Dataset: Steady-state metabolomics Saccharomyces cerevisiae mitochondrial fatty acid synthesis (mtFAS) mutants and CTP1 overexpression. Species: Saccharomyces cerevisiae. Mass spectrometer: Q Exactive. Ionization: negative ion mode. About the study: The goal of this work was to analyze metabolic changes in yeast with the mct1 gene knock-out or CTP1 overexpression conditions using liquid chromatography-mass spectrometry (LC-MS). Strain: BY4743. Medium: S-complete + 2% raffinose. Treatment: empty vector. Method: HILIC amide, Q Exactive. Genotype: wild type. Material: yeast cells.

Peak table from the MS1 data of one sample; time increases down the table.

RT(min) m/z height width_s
12.17 916.494 1.6e6 8
12.17 780.572 2.8e6 13
12.17 71.186 1.7e6 11
12.18 194.934 4.0e6 2
12.19 81.953 1.4e6 6
12.19 128.040 2.4e6 9
12.19 236.877 2.1e6 15
12.20 370.803 1.1e7 11
12.21 330.851 1.5e6 8
12.21 644.030 1.5e6 10
12.22 176.917 1.1e7 9
12.22 128.040 2.5e6 2
12.22 717.868 1.8e6 4
12.22 877.921 1.6e6 3
12.22 503.990 1.5e6 6
12.23 715.870 5.1e6 6
12.23 608.080 3.4e6 6
12.23 402.995 1.6e6 4
12.23 314.864 3.0e6 5
12.24 579.947 6.6e6 6
12.25 741.998 4.4e6 5
12.25 78.959 1.5e6 3
12.26 195.927 3.9e6 8
12.26 196.932 3.6e6 8
12.26 851.792 1.5e6 5
12.27 259.839 8.3e6 6
12.28 300.039 1.4e6 2
12.28 129.039 2.6e6 15
12.28 78.959 1.8e6 3
12.29 174.938 4.8e6 6
12.29 202.072 3.3e6 13
12.30 138.971 3.3e6 7
12.30 556.919 2.0e6 3
12.30 113.025 2.6e6 7
12.30 423.002 1.5e6 5
12.30 558.114 6.2e6 5
12.30 396.037 1.8e6 5
12.30 158.939 1.6e6 6
12.30 406.762 1.6e6 4
12.31 154.063 6.4e6 2
12.31 488.756 3.4e6 4
12.31 480.963 3.0e6 4
12.31 624.680 1.7e6 3
12.31 481.979 4.6e6 5
12.31 352.833 3.2e6 5
12.31 218.905 2.1e6 4
12.31 415.067 1.5e6 5
12.32 390.788 1.5e6 3
12.33 116.929 3.3e6 16
12.33 700.972 2.5e6 4
12.33 308.795 1.8e6 4
12.34 458.952 3.3e6 4
12.34 360.985 3.2e6 4
12.34 254.865 1.9e6 5
12.34 442.977 1.8e6 4
12.34 466.004 1.6e6 6
12.34 325.033 1.5e6 9
12.34 134.916 2.3e6 6
12.34 292.821 2.0e6 4
12.34 401.006 1.6e6 2
12.35 130.088 4.8e6 19
12.35 326.979 3.0e6 4
12.35 266.958 1.4e6 6
12.35 603.004 9.8e6 4
12.35 259.013 3.0e6 3
12.36 587.030 7.3e6 4
12.36 684.999 1.7e6 4
12.36 268.916 3.7e6 2
12.36 328.937 2.1e6 2
12.37 647.065 3.3e6 5
12.37 270.932 1.6e6 2
12.37 445.981 7.6e6 2
12.37 156.991 2.3e6 8
12.37 493.027 1.9e6 2
12.37 670.092 1.6e6 6
12.37 345.011 2.3e6 5
12.38 132.031 5.8e6 2
12.38 118.942 1.9e6 5
12.38 298.070 6.0e6 6
12.38 200.945 2.4e6 4
12.38 158.083 2.1e6 6
12.39 127.002 3.6e6 6
12.39 141.017 1.2e7 6
12.39 175.061 4.9e6 4
12.40 203.068 4.2e6 2
12.40 115.004 4.0e6 3
12.40 496.179 3.7e6 14
12.41 441.034 9.1e6 4
12.41 132.031 8.0e6 3
12.41 146.046 6.2e6 11
12.41 511.107 5.3e6 5
12.41 431.104 4.0e6 3
12.41 162.041 2.3e6 4
12.41 88.041 2.0e6 13
12.41 300.049 9.7e6 5
12.41 665.146 3.8e6 5
12.41 232.893 1.9e6 6
12.41 513.124 1.7e6 4
12.42 343.125 2.3e6 5
12.42 216.919 5.9e6 8
12.42 688.173 5.9e6 8
12.42 171.007 1.8e6 8
12.42 596.995 1.4e6 7
12.43 578.009 1.4e6 6
12.44 441.073 4.0e6 8
12.44 277.033 1.5e6 16
12.45 662.102 8.3e6 6
12.45 562.036 2.8e6 5
12.45 71.016 1.5e6 4
12.46 460.146 4.0e6 6
12.46 314.989 2.5e6 14
12.46 232.902 4.1e6 9
12.46 559.128 2.4e6 5
12.46 1005.222 1.8e6 6
12.47 782.061 3.9e6 6
12.47 663.106 2.8e6 5
12.47 581.026 1.6e6 10
12.48 571.129 1.4e6 11
12.48 237.028 1.0e7 6
12.48 179.063 3.5e6 4
12.48 660.013 2.0e6 7
12.48 558.124 6.9e6 6
12.48 1004.219 5.0e6 5
12.48 638.031 4.3e6 5
12.48 229.012 3.4e6 11
12.49 157.012 1.7e6 14
12.49 330.879 1.4e6 5
12.49 71.016 2.3e6 4
12.49 139.002 2.1e6 14
12.49 214.892 1.5e6 7
12.49 579.144 1.4e6 6
12.49 224.957 1.4e6 11
12.50 179.063 3.7e6 1
12.50 352.861 2.4e6 7
12.50 472.821 1.9e6 5
12.50 178.973 6.3e6 22
12.50 314.905 4.8e6 7
12.50 336.887 4.6e6 9
12.50 454.573 2.1e6 4
12.50 128.040 1.9e6 2
12.51 198.918 1.1e7 18
12.51 477.043 3.0e6 14
12.51 537.063 1.7e6 6
12.51 220.900 1.4e6 22
12.51 439.127 4.2e6 8
12.51 804.187 2.9e6 9
12.51 164.957 2.7e6 9
12.51 114.028 2.1e6 10
12.51 189.052 1.5e6 2
12.51 721.181 4.7e6 11
12.51 694.978 4.5e6 8
12.51 439.037 2.4e6 10
12.51 128.040 2.3e6 1
12.51 382.550 2.0e6 4
12.51 939.116 1.7e6 9
12.52 190.973 5.5e6 12
12.52 679.004 5.0e6 12
12.52 819.158 4.3e6 9
12.52 95.014 3.5e6 10
12.52 318.877 2.5e6 15
12.52 221.056 1.8e6 11
12.52 507.073 1.6e6 9
12.52 99.009 1.6e6 4
12.52 438.102 6.5e6 6
12.52 923.142 3.2e6 7
12.53 340.125 8.4e6 7
12.53 289.054 4.0e6 14
12.53 576.022 3.7e6 9
12.53 220.983 2.6e6 11
12.53 657.022 2.2e6 8
12.53 409.096 2.1e6 13
12.53 442.094 9.1e6 8
12.53 179.063 6.2e6 3
12.53 303.070 6.1e6 14
12.53 208.983 4.4e6 11
12.53 386.130 3.3e6 8
12.53 400.146 3.0e6 7
12.53 457.053 2.8e6 5
12.53 456.846 1.8e6 6
12.54 101.027 7.0e6 6
12.54 158.926 5.2e6 10
12.54 261.059 3.3e6 14
12.54 102.028 3.2e6 9
12.54 423.112 3.1e6 13
12.54 153.017 4.0e6 15
12.54 379.065 3.8e6 8
12.54 388.118 2.7e6 7
12.54 120.039 1.5e6 3
12.55 85.030 9.6e6 11
12.55 299.015 7.1e6 12
12.55 109.773 2.8e6 6
12.55 438.781 1.6e6 7
12.55 203.056 1.4e6 6
12.55 125.025 7.3e6 12
12.55 577.019 2.7e6 8
12.55 128.040 2.0e6 4
12.55 363.091 2.0e6 9
12.55 252.081 1.6e6 10
12.55 87.009 7.0e6 11
12.56 706.211 3.0e6 8
12.56 825.165 1.7e6 8
12.56 342.029 1.7e6 10
12.56 251.077 1.1e7 9
12.56 401.130 6.2e6 8
12.56 115.040 2.5e6 6
12.56 722.185 2.1e6 9
12.56 83.014 2.0e6 8
12.56 371.036 1.6e6 10
12.56 585.165 1.4e6 8
12.56 334.851 1.4e6 9
12.57 305.088 7.8e6 9
12.57 324.102 6.0e6 10
12.57 311.098 5.8e6 10
12.57 73.029 5.3e6 11
12.57 144.039 2.1e6 10
12.57 87.045 1.7e6 3
12.57 705.207 9.5e6 10
12.57 282.091 1.8e6 8
12.58 149.046 7.0e6 10
12.58 398.130 3.6e6 7
12.58 181.060 3.2e6 4
12.58 247.044 1.9e6 14
12.58 107.035 1.6e6 7
12.58 243.049 1.5e6 9
12.58 543.154 2.5e6 8
12.58 98.974 1.6e6 8
12.59 602.143 8.2e6 5
12.59 154.975 5.1e6 5
12.59 171.028 2.6e6 15
12.59 223.001 1.7e6 6
12.59 509.092 1.9e6 5
12.59 269.088 1.7e6 10
12.60 664.161 4.4e6 4
12.60 114.056 1.4e6 15
12.60 168.991 5.1e6 6
12.60 179.063 3.2e6 3
12.60 623.121 2.1e6 4
12.61 287.077 4.1e6 10
12.61 323.048 1.6e6 5
12.61 243.062 1.4e6 17
12.62 721.098 2.2e6 5
12.62 128.040 2.1e6 3
12.62 75.009 1.5e6 4
12.62 482.103 1.6e6 4
12.63 445.016 1.8e6 7
12.63 241.012 3.5e6 5
12.64 154.063 5.7e6 13
12.65 401.016 3.2e6 6
12.65 276.128 1.5e6 5
12.66 257.114 5.1e6 5
12.66 368.059 2.6e6 7
12.66 452.141 2.2e6 5
12.66 492.134 1.9e6 5
12.66 662.102 1.8e6 5
12.67 275.125 9.8e6 5
12.67 196.895 6.9e6 10
12.67 590.111 3.4e6 5
12.67 297.107 1.8e6 4
12.67 205.035 1.8e6 10
12.68 111.009 2.2e6 6
12.69 568.119 2.9e6 4
12.69 178.885 8.4e6 9
12.69 469.168 7.4e6 7
12.69 482.010 2.1e6 5
12.69 455.152 4.2e6 8
12.69 384.033 2.3e6 6
12.69 175.061 1.9e6 12
12.70 128.040 2.0e6 11
12.71 133.015 2.3e6 9
12.71 211.001 1.7e6 6
12.71 242.982 1.7e6 6
12.72 290.044 1.7e6 6
12.73 212.971 2.0e6 6
12.74 456.136 9.8e6 8
12.74 604.071 9.1e6 5
12.74 412.146 2.6e6 8
12.75 78.961 1.4e6 1
12.76 605.074 2.0e6 5
12.76 258.038 2.6e6 6
12.76 498.941 1.8e6 13
12.76 173.009 3.9e6 6
12.76 358.948 3.9e6 9
12.76 220.983 2.4e6 6
12.77 357.000 4.3e6 14
12.77 394.956 1.9e6 12
12.78 160.962 4.5e6 4
12.78 199.001 8.8e6 5
12.78 541.034 6.4e6 3
12.78 356.990 5.3e6 4
12.78 281.004 2.6e6 4
12.78 223.001 1.7e6 5
12.78 557.008 1.4e6 3
12.79 129.020 2.3e6 5
12.80 428.141 4.9e6 11
12.80 168.991 4.7e6 5
12.80 448.004 2.5e6 3
12.80 535.085 2.2e6 4
12.80 447.063 1.7e6 5
12.80 96.973 8.0e6 2
12.80 138.980 3.0e6 5
12.80 230.530 3.0e6 3
12.80 883.151 2.0e6 2
12.80 683.141 1.7e6 3
12.81 721.098 4.4e6 3
12.81 785.174 2.0e6 3
12.81 669.127 1.5e6 3
12.81 623.121 7.2e6 3
12.81 661.160 1.8e6 3
12.81 639.096 1.5e6 2
12.82 571.149 6.6e6 3
12.82 645.186 5.5e6 3
12.82 462.067 3.1e6 4
12.82 388.065 2.6e6 4
12.82 643.117 2.6e6 3
12.82 84.802 3.8e6 4
12.82 485.994 3.3e6 4
12.82 525.143 3.1e6 3
12.82 398.963 1.6e6 3
12.83 631.171 4.1e6 3
12.83 554.122 4.0e6 5
12.83 275.017 8.4e6 4
12.83 482.615 2.4e6 4
12.83 399.971 1.9e6 3
12.83 145.015 1.9e6 16
12.83 647.144 1.9e6 3
12.83 603.088 1.7e6 6
12.83 84.800 1.6e6 4
12.83 240.020 1.5e6 8
12.83 689.155 4.9e6 4
12.83 320.985 2.2e6 4
12.84 716.677 1.9e6 4
12.84 968.762 1.9e6 3
12.85 111.927 1.9e6 9
12.86 531.156 1.5e6 9
12.86 549.123 2.6e6 3
12.87 151.985 1.8e6 7
12.87 636.199 2.4e6 8
12.87 602.193 1.8e6 6
12.87 507.171 3.8e6 9
12.87 732.197 1.7e6 8
12.87 568.163 1.6e6 8
12.87 251.077 1.4e6 3
12.87 564.163 1.4e6 7
12.88 605.195 4.9e6 8
12.88 957.246 1.5e6 3
12.88 120.013 6.5e6 8
12.88 403.999 2.2e6 3
12.88 503.538 2.1e6 9
12.88 622.220 2.0e6 6
12.89 1010.340 5.1e6 8
12.89 125.792 4.9e6 9
12.89 579.178 3.9e6 6
12.89 650.215 3.8e6 8
12.89 502.788 2.3e6 7
12.89 658.231 5.6e6 9
12.89 552.175 4.9e6 7
12.89 591.179 3.9e6 7
12.90 111.929 7.2e6 7
12.90 566.191 3.5e6 7
12.90 112.040 2.9e6 5
12.90 578.194 3.3e6 9
12.90 647.205 2.2e6 5
12.90 542.140 3.7e6 7
12.90 659.236 2.4e6 6
12.90 503.547 2.1e6 7
12.90 607.183 1.6e6 5
12.91 606.195 1.6e6 3
12.91 649.183 2.1e6 8
12.91 672.060 2.1e6 6
12.91 608.204 1.8e6 9
12.91 1011.343 1.6e6 5
12.92 502.776 2.2e6 6
12.92 592.177 1.4e6 9
12.92 1008.280 1.4e6 7
12.92 633.208 4.0e6 7
12.92 427.075 3.7e6 13
12.92 577.162 3.3e6 6
12.92 119.035 2.4e6 4
12.92 503.233 2.1e6 2
12.92 139.004 1.6e6 4
12.93 621.097 3.4e6 9
12.93 398.131 2.4e6 9
12.94 143.035 5.0e6 5
12.94 613.142 3.9e6 4
12.94 593.158 2.8e6 7
12.94 563.124 2.8e6 8
12.94 925.245 5.9e6 4
12.94 549.133 1.8e6 2
12.95 96.960 8.0e6 1
12.95 272.089 2.8e6 6
12.95 207.051 2.7e6 21
12.95 306.076 1.8e6 4
12.95 222.070 1.7e6 8
12.96 305.069 8.1e6 6
12.96 673.159 2.1e6 5
12.96 347.098 1.7e6 8
12.96 715.171 1.6e6 5
12.96 762.208 4.5e6 8
12.96 603.088 2.9e6 9
12.96 304.061 2.5e6 9
